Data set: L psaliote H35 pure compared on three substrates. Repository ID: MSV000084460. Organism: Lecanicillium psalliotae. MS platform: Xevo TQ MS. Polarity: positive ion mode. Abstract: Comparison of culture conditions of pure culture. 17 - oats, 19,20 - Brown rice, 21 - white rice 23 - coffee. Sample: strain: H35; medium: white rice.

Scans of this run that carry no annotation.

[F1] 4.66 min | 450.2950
95.085 : 2
107.145 : 2
110.034 : 2
135.034 : 3
152.057 : 100
153.060 : 8
155.068 : 5
237.150 : 2
280.080 : 2
299.164 : 2
333.079 : 3
333.165 : 2
333.184 : 2
341.147 : 3
347.140 : 2
366.155 : 2
370.092 : 2
390.227 : 2
404.233 : 3
405.198 : 2
406.228 : 2
408.158 : 3
408.234 : 3
409.175 : 3
411.171 : 2
416.275 : 2
430.181 : 3
431.116 : 2
432.223 : 2
432.256 : 2
432.296 : 2
433.344 : 2
434.241 : 2
434.302 : 2
437.265 : 3

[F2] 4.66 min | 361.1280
193.056 : 2
256.263 : 100
257.199 : 2
257.266 : 15
279.068 : 9
284.116 : 2
297.143 : 2
299.151 : 2
300.280 : 3
301.175 : 3
315.155 : 5
317.163 : 4
319.082 : 3
319.100 : 2
319.114 : 3
319.146 : 2
321.125 : 7
321.170 : 3
322.133 : 2
322.163 : 3
323.124 : 5
323.169 : 2
332.221 : 4
342.258 : 2
343.147 : 4
344.281 : 5
344.299 : 5
344.319 : 11
345.154 : 6
345.221 : 2
346.200 : 2
347.177 : 6

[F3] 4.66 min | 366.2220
193.049 : 18
194.117 : 33
216.124 : 15
227.080 : 15
239.091 : 15
246.136 : 18
278.139 : 23
301.171 : 48
302.174 : 14
307.139 : 15
307.182 : 20
310.055 : 15
319.186 : 16
323.178 : 23
325.112 : 23
325.161 : 51
326.173 : 15
327.081 : 15
329.134 : 20
329.171 : 100
333.162 : 42
345.160 : 17
347.147 : 13
347.181 : 55
348.190 : 14
349.152 : 20
349.201 : 21
350.187 : 14
351.179 : 73
352.210 : 13
366.221 : 78

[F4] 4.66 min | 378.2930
146.000 : 6
210.133 : 4
223.093 : 5
237.107 : 5
281.138 : 5
286.273 : 29
287.277 : 6
289.173 : 4
301.167 : 5
319.188 : 21
320.112 : 4
320.186 : 8
321.198 : 4
333.164 : 19
334.231 : 8
334.253 : 6
335.179 : 13
336.182 : 12
337.110 : 4
337.153 : 9
337.193 : 100
338.196 : 21
339.159 : 10
339.177 : 4
339.205 : 6
341.167 : 5
348.201 : 4
359.176 : 5
360.202 : 9
361.162 : 14
362.130 : 49
362.201 : 5
363.132 : 9
363.184 : 9

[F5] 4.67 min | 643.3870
145.036 : 43
145.169 : 35
205.007 : 45
237.105 : 32
298.181 : 40
300.138 : 32
319.188 : 45
324.175 : 38
326.126 : 36
333.161 : 61
335.171 : 59
349.130 : 68
349.154 : 82
351.176 : 100
352.175 : 44
369.181 : 37
382.126 : 43
435.182 : 42
435.255 : 36
443.094 : 46
491.281 : 36
559.304 : 42
567.322 : 53
573.361 : 47
578.290 : 48
585.440 : 33
603.464 : 51
608.366 : 31
609.363 : 43
625.401 : 35
626.230 : 51
626.395 : 50
627.381 : 54
628.421 : 33
629.273 : 43
643.382 : 33

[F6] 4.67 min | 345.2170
155.068 : 32
165.038 : 31
173.079 : 100
214.007 : 26
219.094 : 27
225.070 : 25
237.056 : 28
257.101 : 52
265.043 : 30
265.061 : 43
265.094 : 44
267.047 : 26
274.112 : 28
278.186 : 30
280.264 : 46
283.270 : 48
289.168 : 27
292.110 : 97
303.114 : 29
303.192 : 28
304.106 : 38
305.135 : 81
307.152 : 47
307.277 : 26
326.158 : 47
326.181 : 47
327.196 : 38
327.229 : 25
328.152 : 33
329.103 : 34
331.157 : 36
331.186 : 58
345.214 : 87

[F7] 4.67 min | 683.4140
119.035 : 28
153.096 : 21
207.028 : 32
220.032 : 37
221.083 : 25
227.087 : 41
285.170 : 27
297.178 : 50
318.237 : 28
319.187 : 48
330.135 : 24
337.197 : 100
338.210 : 35
339.179 : 26
349.144 : 25
351.174 : 25
353.188 : 24
354.109 : 22
354.156 : 29
355.199 : 22
355.221 : 26
365.190 : 32
370.201 : 44
381.184 : 23
460.070 : 28
463.269 : 27
501.308 : 25
511.193 : 22
519.662 : 26
527.714 : 22
533.262 : 28
593.385 : 21
595.264 : 21
629.320 : 52
645.349 : 27
668.331 : 20

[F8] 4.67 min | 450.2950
135.030 : 6
152.058 : 100
153.060 : 12
179.005 : 5
231.161 : 4
302.145 : 5
324.164 : 6
337.350 : 5
338.195 : 5
344.317 : 13
345.319 : 6
354.162 : 3
363.062 : 4
365.132 : 5
367.146 : 4
367.173 : 4
368.100 : 5
369.730 : 4
395.237 : 4
408.164 : 3
409.155 : 5
412.155 : 7
413.264 : 7
423.216 : 4
431.273 : 5
432.123 : 4
432.181 : 3
432.282 : 4
433.224 : 4
436.166 : 4
450.294 : 50

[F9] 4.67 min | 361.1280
88.076 : 3
152.102 : 2
216.126 : 2
233.099 : 2
256.264 : 53
257.256 : 2
257.272 : 5
258.000 : 3
278.065 : 2
279.069 : 2
280.104 : 2
299.158 : 3
300.290 : 100
301.172 : 14
301.295 : 22
315.154 : 4
317.078 : 3
319.099 : 33
319.129 : 8
319.190 : 4
320.096 : 7
320.114 : 3
321.106 : 3
321.160 : 2
323.132 : 2
323.159 : 3
323.183 : 2
327.158 : 2
344.296 : 3
344.317 : 6
345.167 : 7
345.206 : 2
347.177 : 13

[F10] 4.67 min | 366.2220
194.111 : 8
216.127 : 8
239.042 : 7
239.086 : 6
248.129 : 7
255.114 : 7
275.199 : 6
285.082 : 8
285.180 : 12
287.120 : 29
296.145 : 6
301.175 : 88
302.175 : 25
305.135 : 8
307.183 : 7
319.186 : 11
325.044 : 7
325.158 : 22
326.097 : 6
326.132 : 22
326.162 : 7
327.095 : 12
327.112 : 13
327.139 : 12
328.111 : 8
329.134 : 10
329.168 : 10
329.183 : 9
337.207 : 7
345.163 : 12
347.181 : 100
348.182 : 36
349.123 : 58
349.167 : 11
350.123 : 6
351.174 : 22

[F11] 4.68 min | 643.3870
261.146 : 20
274.272 : 17
292.117 : 23
294.248 : 19
309.124 : 19
319.105 : 23
323.271 : 20
331.128 : 28
333.166 : 49
335.181 : 17
337.121 : 17
347.145 : 20
349.149 : 100
351.169 : 56
365.156 : 24
367.177 : 27
369.202 : 29
405.209 : 17
535.280 : 17
570.223 : 20
583.384 : 25
600.349 : 21
601.190 : 20
601.394 : 20
603.447 : 23
607.366 : 52
609.357 : 17
625.353 : 31
625.373 : 73
626.296 : 21
626.341 : 26
626.383 : 21
627.300 : 21
627.358 : 24
627.402 : 17
643.394 : 21

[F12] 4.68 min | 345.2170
167.071 : 25
215.142 : 30
235.054 : 27
237.054 : 58
258.061 : 45
259.091 : 28
263.090 : 49
265.099 : 50
266.130 : 25
267.068 : 52
287.116 : 51
292.112 : 68
301.094 : 48
303.116 : 42
304.101 : 32
304.121 : 26
305.080 : 37
305.131 : 100
305.164 : 34
306.168 : 40
307.111 : 56
307.143 : 49
309.172 : 31
316.112 : 25
318.127 : 34
326.164 : 46
326.187 : 32
328.154 : 29
329.170 : 53
331.182 : 54
345.215 : 35

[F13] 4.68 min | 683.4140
227.086 : 38
245.095 : 23
285.158 : 37
308.144 : 21
325.170 : 24
327.170 : 21
333.169 : 31
336.185 : 24
337.189 : 100
349.145 : 38
350.119 : 33
351.178 : 53
353.192 : 41
355.117 : 22
355.204 : 21
357.187 : 33
369.196 : 36
370.128 : 21
370.197 : 24
376.146 : 20
394.127 : 37
409.209 : 45
466.741 : 32
468.158 : 48
484.185 : 24
492.097 : 31
498.306 : 27
517.294 : 20
519.290 : 32
539.240 : 21
578.203 : 30
619.330 : 22
632.391 : 20
637.316 : 28
667.368 : 26
683.418 : 30

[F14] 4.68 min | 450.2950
152.056 : 80
161.102 : 13
259.059 : 10
281.097 : 14
318.129 : 11
319.187 : 13
344.318 : 100
345.301 : 17
345.321 : 22
346.327 : 11
357.031 : 13
365.004 : 15
367.104 : 20
367.174 : 12
369.161 : 11
379.258 : 12
394.180 : 12
395.241 : 11
398.128 : 11
403.164 : 11
404.335 : 13
405.250 : 11
411.081 : 12
417.226 : 12
421.303 : 21
431.276 : 25
433.231 : 22
433.266 : 14
435.316 : 10
450.299 : 83

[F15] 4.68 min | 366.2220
81.069 : 8
231.217 : 9
256.126 : 6
266.139 : 7
287.120 : 56
288.129 : 13
301.158 : 9
301.174 : 46
302.182 : 7
319.180 : 8
319.211 : 8
321.174 : 8
323.181 : 7
325.119 : 10
325.149 : 14
325.165 : 19
326.133 : 9
327.078 : 6
327.117 : 9
327.147 : 7
328.107 : 7
329.113 : 6
329.173 : 18
345.169 : 13
347.179 : 100
348.137 : 9
348.184 : 15
349.123 : 86
349.181 : 26
350.130 : 19
351.166 : 8

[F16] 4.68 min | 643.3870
238.071 : 23
261.152 : 34
293.114 : 51
319.125 : 22
331.135 : 66
331.153 : 22
332.143 : 22
333.165 : 77
335.174 : 32
337.200 : 31
349.142 : 100
349.162 : 40
350.161 : 38
351.152 : 17
351.179 : 55
353.193 : 23
365.153 : 24
367.179 : 56
369.191 : 24
391.208 : 18
427.220 : 19
455.273 : 26
462.104 : 19
497.315 : 22
522.293 : 26
533.138 : 30
581.388 : 30
589.363 : 18
603.365 : 30
606.260 : 21
606.357 : 38
625.369 : 69
626.432 : 37
627.391 : 18
632.803 : 17
643.389 : 32

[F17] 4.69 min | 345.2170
194.041 : 23
219.095 : 28
220.038 : 18
221.088 : 17
233.151 : 22
237.055 : 16
260.084 : 19
263.083 : 26
265.056 : 22
267.069 : 64
280.065 : 16
287.118 : 100
292.107 : 16
295.165 : 19
303.194 : 22
305.073 : 24
305.087 : 30
305.125 : 40
306.131 : 20
307.111 : 19
307.150 : 23
308.180 : 20
327.158 : 18
328.107 : 20
329.173 : 29
331.147 : 29
333.173 : 26

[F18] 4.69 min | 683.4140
227.085 : 36
277.088 : 20
314.093 : 19
333.161 : 29
335.182 : 77
337.194 : 96
338.202 : 32
349.143 : 51
351.180 : 19
353.186 : 100
353.216 : 37
354.188 : 28
354.213 : 20
355.120 : 20
367.208 : 50
369.193 : 31
373.186 : 22
437.206 : 21
439.225 : 35
447.256 : 33
449.243 : 26
454.098 : 19
476.198 : 24
509.319 : 27
519.279 : 20
521.299 : 40
531.328 : 42
535.329 : 19
535.401 : 33
611.388 : 24
613.406 : 19
618.335 : 22
647.404 : 18
649.367 : 28
665.428 : 26
667.323 : 22

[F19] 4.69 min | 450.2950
152.056 : 44
153.132 : 34
251.046 : 29
331.139 : 35
333.164 : 41
342.222 : 29
344.313 : 100
345.303 : 39
361.179 : 41
367.169 : 67
369.163 : 28
369.200 : 39
389.190 : 46
391.142 : 47
395.178 : 29
405.218 : 38
405.243 : 43
406.173 : 50
409.114 : 44
409.168 : 38
411.060 : 47
411.112 : 35
413.154 : 31
421.294 : 32
431.229 : 41
431.270 : 74
432.279 : 28
434.215 : 34
435.151 : 39
435.236 : 33
436.223 : 39
450.297 : 94

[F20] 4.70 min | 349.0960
211.039 : 8
220.131 : 10
221.097 : 5
221.129 : 5
223.044 : 4
241.101 : 5
259.204 : 13
265.054 : 5
265.102 : 8
266.079 : 5
267.068 : 68
268.062 : 5
268.073 : 5
292.065 : 4
295.168 : 6
297.145 : 5
307.147 : 6
309.092 : 100
309.157 : 14
310.079 : 7
310.096 : 15
311.083 : 5
311.103 : 5
311.132 : 4
311.160 : 4
330.216 : 5
331.148 : 6
331.188 : 5
333.161 : 22
333.212 : 8
334.161 : 4
334.187 : 6
334.203 : 8
334.232 : 4
335.181 : 16
335.223 : 5

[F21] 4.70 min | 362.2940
133.101 : 6
221.042 : 11
256.264 : 14
260.113 : 5
263.083 : 6
299.158 : 6
300.289 : 100
301.176 : 32
301.296 : 11
302.183 : 5
319.182 : 10
321.127 : 6
321.164 : 6
322.158 : 7
323.130 : 11
323.144 : 12
323.182 : 21
325.112 : 6
325.147 : 7
327.194 : 6
329.166 : 17
343.148 : 8
344.157 : 6
345.161 : 42
346.163 : 9
346.195 : 7
347.180 : 73
347.221 : 5
348.184 : 14

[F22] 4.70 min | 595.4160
210.037 : 12
238.070 : 11
266.056 : 19
267.068 : 58
292.102 : 13
315.384 : 12
319.182 : 14
337.195 : 34
348.143 : 12
351.182 : 10
353.218 : 10
367.152 : 13
385.164 : 13
385.185 : 12
435.244 : 11
476.233 : 13
477.197 : 12
479.277 : 11
482.192 : 12
490.116 : 10
514.026 : 10
517.326 : 14
518.336 : 12
555.277 : 12
559.369 : 16
560.322 : 15
562.275 : 10
576.381 : 25
577.313 : 15
577.379 : 100
578.260 : 11
578.351 : 14
578.390 : 33
579.323 : 72
579.368 : 22
580.346 : 18

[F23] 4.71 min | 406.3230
237.059 : 5
237.079 : 2
239.072 : 9
251.092 : 2
253.057 : 3
256.262 : 4
256.277 : 2
269.112 : 2
300.287 : 3
301.174 : 11
302.174 : 2
311.180 : 2
319.184 : 6
345.164 : 2
347.182 : 21
348.185 : 6
349.143 : 7
349.191 : 4
350.152 : 2
351.172 : 2
351.191 : 2
364.174 : 3
364.220 : 2
365.136 : 6
365.189 : 100
366.191 : 17
367.158 : 31
367.205 : 9
368.155 : 6
368.211 : 2
369.137 : 2
369.157 : 2
369.194 : 20
372.214 : 2
389.237 : 2
391.195 : 3

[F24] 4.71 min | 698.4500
102.093 : 2
215.084 : 4
237.105 : 2
251.102 : 3
255.117 : 3
267.066 : 5
270.096 : 3
333.166 : 2
335.176 : 2
337.195 : 4
349.153 : 5
350.149 : 2
351.176 : 10
352.173 : 3
353.193 : 3
353.219 : 2
367.150 : 3
367.179 : 8
368.142 : 2
369.194 : 100
370.198 : 20
371.202 : 5
385.163 : 5
386.168 : 2
387.167 : 13
389.161 : 5
409.215 : 3
463.227 : 2
491.299 : 3
545.306 : 7
563.320 : 2
581.308 : 7
582.308 : 2
598.295 : 3
627.395 : 2
663.384 : 4

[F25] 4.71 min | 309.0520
125.091 : 8
149.023 : 64
159.117 : 8
181.032 : 11
193.050 : 100
209.073 : 6
221.039 : 7
224.091 : 6
225.061 : 6
227.029 : 12
227.041 : 10
227.086 : 45
229.036 : 9
233.108 : 6
245.102 : 8
253.100 : 14
255.061 : 7
263.200 : 6
265.068 : 85
265.097 : 8
267.068 : 73
267.090 : 13
268.068 : 19
268.300 : 7
269.061 : 12
269.096 : 27
270.093 : 6
271.106 : 6
291.117 : 8
291.176 : 9
291.187 : 22
291.205 : 22
292.116 : 8
292.139 : 8
292.236 : 10
293.130 : 8

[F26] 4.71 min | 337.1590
173.133 : 12
251.094 : 19
279.137 : 12
281.086 : 17
291.111 : 14
295.073 : 13
295.107 : 30
295.147 : 16
295.165 : 14
297.011 : 14
297.088 : 42
297.134 : 13
297.162 : 15
299.071 : 18
299.186 : 40
300.114 : 15
301.174 : 90
302.179 : 26
303.186 : 13
308.255 : 11
319.182 : 100
320.176 : 15
320.192 : 11
320.260 : 16
321.124 : 14
321.139 : 15
321.177 : 13
322.224 : 21
337.163 : 47

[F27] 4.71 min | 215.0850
91.057 : 6
121.099 : 5
131.083 : 4
134.988 : 6
136.990 : 13
143.088 : 5
147.085 : 5
147.999 : 5
154.985 : 5
156.041 : 4
158.064 : 4
159.075 : 6
159.114 : 7
161.138 : 5
164.989 : 4
171.080 : 5
171.109 : 4
173.135 : 4
174.067 : 4
174.981 : 7
175.033 : 4
175.110 : 4
176.016 : 11
177.003 : 7
199.107 : 5
200.104 : 6
201.048 : 4
202.081 : 4
203.143 : 100

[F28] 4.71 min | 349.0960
170.991 : 9
201.035 : 5
211.036 : 5
220.131 : 45
221.132 : 5
222.108 : 42
223.114 : 5
237.057 : 9
241.104 : 12
259.210 : 5
265.051 : 14
265.082 : 5
266.047 : 6
266.077 : 6
267.068 : 100
268.066 : 11
269.078 : 7
275.206 : 5
289.183 : 5
292.115 : 6
296.097 : 8
296.112 : 28
309.089 : 31
309.113 : 10
310.089 : 16
315.149 : 6
331.185 : 11
332.184 : 7
332.223 : 7
333.161 : 15
333.181 : 6
333.202 : 7
333.222 : 8
334.190 : 17
334.218 : 7
335.180 : 25

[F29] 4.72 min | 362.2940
158.987 : 9
194.113 : 12
264.151 : 14
278.062 : 8
279.057 : 10
281.062 : 9
281.098 : 12
299.150 : 16
300.292 : 9
301.174 : 89
301.295 : 10
302.178 : 13
303.116 : 8
317.170 : 17
319.182 : 9
320.098 : 9
320.241 : 9
321.114 : 13
321.138 : 12
321.164 : 12
321.200 : 10
322.163 : 7
323.147 : 17
323.184 : 17
324.182 : 8
332.214 : 21
343.149 : 24
344.158 : 14
345.162 : 45
346.152 : 11
346.196 : 8
347.183 : 100
348.179 : 16

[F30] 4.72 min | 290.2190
95.051 : 6
111.080 : 4
119.089 : 5
131.084 : 6
133.101 : 4
145.103 : 9
149.097 : 4
159.115 : 4
163.113 : 10
165.128 : 4
175.114 : 8
177.127 : 4
179.105 : 4
187.113 : 3
194.113 : 27
209.032 : 4
211.063 : 4
223.128 : 3
235.089 : 4
237.163 : 3
242.248 : 14
245.189 : 4
247.088 : 5
248.151 : 4
249.053 : 9
251.039 : 7
251.092 : 6
253.102 : 100
255.173 : 4
257.072 : 6
273.187 : 10
274.185 : 5
275.089 : 9
275.202 : 27
276.072 : 3
290.220 : 7

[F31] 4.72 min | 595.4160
155.074 : 16
253.102 : 14
264.049 : 20
265.058 : 23
265.112 : 24
266.066 : 13
268.093 : 16
272.161 : 13
283.058 : 29
350.808 : 22
351.168 : 14
352.176 : 17
367.148 : 19
369.167 : 16
369.191 : 20
399.112 : 20
438.154 : 20
447.211 : 17
451.152 : 20
458.261 : 14
498.286 : 68
527.183 : 17
537.288 : 15
539.281 : 18
548.308 : 21
555.289 : 21
557.287 : 57
558.296 : 16
559.287 : 14
577.385 : 100
578.374 : 43
579.263 : 22
579.357 : 31
579.381 : 22
580.341 : 18

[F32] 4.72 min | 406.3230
237.064 : 4
239.074 : 9
301.178 : 13
319.187 : 7
320.188 : 2
335.174 : 3
345.162 : 3
347.130 : 3
347.165 : 10
347.182 : 24
348.179 : 4
349.133 : 3
349.154 : 3
349.188 : 3
361.199 : 2
364.177 : 3
365.139 : 5
365.189 : 100
366.197 : 15
367.158 : 33
367.203 : 6
368.130 : 2
368.158 : 2
369.163 : 10
369.194 : 12
371.179 : 2
372.211 : 5
373.198 : 5
378.219 : 4
388.202 : 4
389.188 : 7
390.181 : 4
390.223 : 18
391.204 : 8
391.234 : 2
392.209 : 4

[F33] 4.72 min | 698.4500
215.086 : 3
253.102 : 2
255.115 : 2
267.066 : 3
267.089 : 4
269.080 : 3
333.172 : 6
335.176 : 3
337.196 : 4
351.154 : 3
351.177 : 12
353.189 : 7
367.175 : 14
368.183 : 3
369.153 : 5
369.193 : 100
370.194 : 24
371.187 : 3
385.189 : 3
386.170 : 2
387.151 : 4
387.175 : 9
388.172 : 3
389.159 : 3
403.148 : 3
407.184 : 2
537.273 : 2
543.285 : 3
544.289 : 3
545.297 : 3
579.293 : 2
581.284 : 6
581.317 : 5
582.317 : 3
583.274 : 3
663.378 : 3

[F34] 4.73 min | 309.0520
149.025 : 6
167.056 : 7
179.014 : 9
181.030 : 6
193.053 : 6
207.019 : 6
209.025 : 17
209.077 : 8
225.020 : 15
225.041 : 15
226.050 : 12
227.036 : 100
227.086 : 31
228.037 : 11
229.034 : 32
231.033 : 7
245.095 : 7
250.087 : 6
251.083 : 8
253.101 : 13
265.051 : 7
265.075 : 7
267.047 : 6
267.064 : 35
267.091 : 19
268.099 : 7
269.096 : 12
271.114 : 10
271.144 : 9
275.200 : 7
276.198 : 7
276.211 : 7
291.179 : 7
291.198 : 17
293.206 : 10
293.217 : 11

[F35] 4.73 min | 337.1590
167.055 : 22
236.085 : 13
250.111 : 12
251.091 : 13
254.101 : 15
255.050 : 13
255.066 : 21
257.109 : 16
261.153 : 21
275.156 : 15
277.103 : 19
281.080 : 30
282.082 : 12
295.114 : 27
295.149 : 18
296.097 : 18
297.042 : 15
297.088 : 12
297.118 : 12
297.134 : 13
297.162 : 12
299.103 : 19
301.174 : 100
302.172 : 16
303.189 : 16
318.166 : 12
319.112 : 16
319.145 : 25
319.162 : 17
319.184 : 75
320.136 : 31
320.182 : 22
321.159 : 32

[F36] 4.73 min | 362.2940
161.133 : 11
173.104 : 10
201.074 : 11
221.095 : 17
248.120 : 22
258.055 : 12
264.160 : 44
281.045 : 12
281.086 : 37
299.161 : 24
300.281 : 10
300.296 : 13
301.175 : 60
317.138 : 13
317.168 : 23
319.188 : 21
320.103 : 10
320.190 : 16
321.107 : 23
321.165 : 21
321.202 : 16
322.132 : 12
323.146 : 21
323.180 : 37
325.066 : 14
325.159 : 12
329.170 : 19
332.220 : 23
345.162 : 64
347.179 : 100
348.180 : 50

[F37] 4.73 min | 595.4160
119.088 : 9
184.174 : 12
197.046 : 9
199.037 : 9
227.041 : 12
250.049 : 9
264.046 : 10
265.058 : 9
266.010 : 14
281.732 : 10
311.113 : 14
319.194 : 15
331.184 : 10
337.196 : 22
353.182 : 14
364.204 : 13
369.169 : 12
390.214 : 10
397.328 : 9
407.148 : 9
492.148 : 9
498.281 : 34
539.271 : 11
541.226 : 11
553.318 : 13
557.290 : 21
558.278 : 12
560.311 : 10
560.373 : 9
561.219 : 11
577.293 : 9
577.382 : 100
578.375 : 37
578.404 : 16
579.389 : 12
581.268 : 18

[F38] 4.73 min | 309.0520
119.080 : 3
122.031 : 3
143.006 : 3
149.023 : 3
156.980 : 3
171.008 : 4
179.015 : 6
181.032 : 10
193.049 : 2
209.027 : 9
209.078 : 3
210.032 : 3
223.006 : 3
225.021 : 13
226.034 : 5
227.035 : 100
227.087 : 26
228.039 : 10
228.090 : 3
229.037 : 20
230.042 : 4
245.048 : 4
245.096 : 5
251.086 : 3
265.076 : 3
267.066 : 5
267.089 : 3
268.110 : 5
269.099 : 7
270.062 : 5
271.113 : 3
275.204 : 3
291.179 : 3
291.197 : 8
293.138 : 3
293.210 : 14

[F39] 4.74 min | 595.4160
69.068 : 14
102.090 : 18
124.121 : 15
194.040 : 14
208.007 : 16
258.161 : 17
270.147 : 21
289.069 : 17
337.192 : 20
364.215 : 28
379.664 : 18
382.231 : 26
383.130 : 20
389.085 : 16
484.272 : 14
498.286 : 61
507.287 : 17
520.243 : 22
525.270 : 18
536.344 : 15
548.302 : 16
549.263 : 21
555.262 : 22
555.347 : 16
556.312 : 15
557.293 : 22
575.343 : 18
576.219 : 23
576.351 : 16
577.271 : 17
577.318 : 29
577.380 : 100
578.381 : 40
579.306 : 18

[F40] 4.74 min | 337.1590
169.005 : 16
175.003 : 15
204.026 : 19
227.030 : 20
237.024 : 18
239.036 : 15
243.023 : 14
251.125 : 19
254.038 : 23
257.048 : 36
259.119 : 29
277.134 : 29
290.120 : 13
293.165 : 16
295.054 : 23
295.110 : 66
295.144 : 35
296.105 : 29
297.127 : 42
299.148 : 14
301.175 : 88
302.183 : 43
303.189 : 18
304.264 : 17
308.186 : 14
309.672 : 14
316.147 : 18
318.168 : 20
319.109 : 35
319.184 : 100
320.188 : 28
321.167 : 24
321.193 : 14
322.195 : 26
323.184 : 23
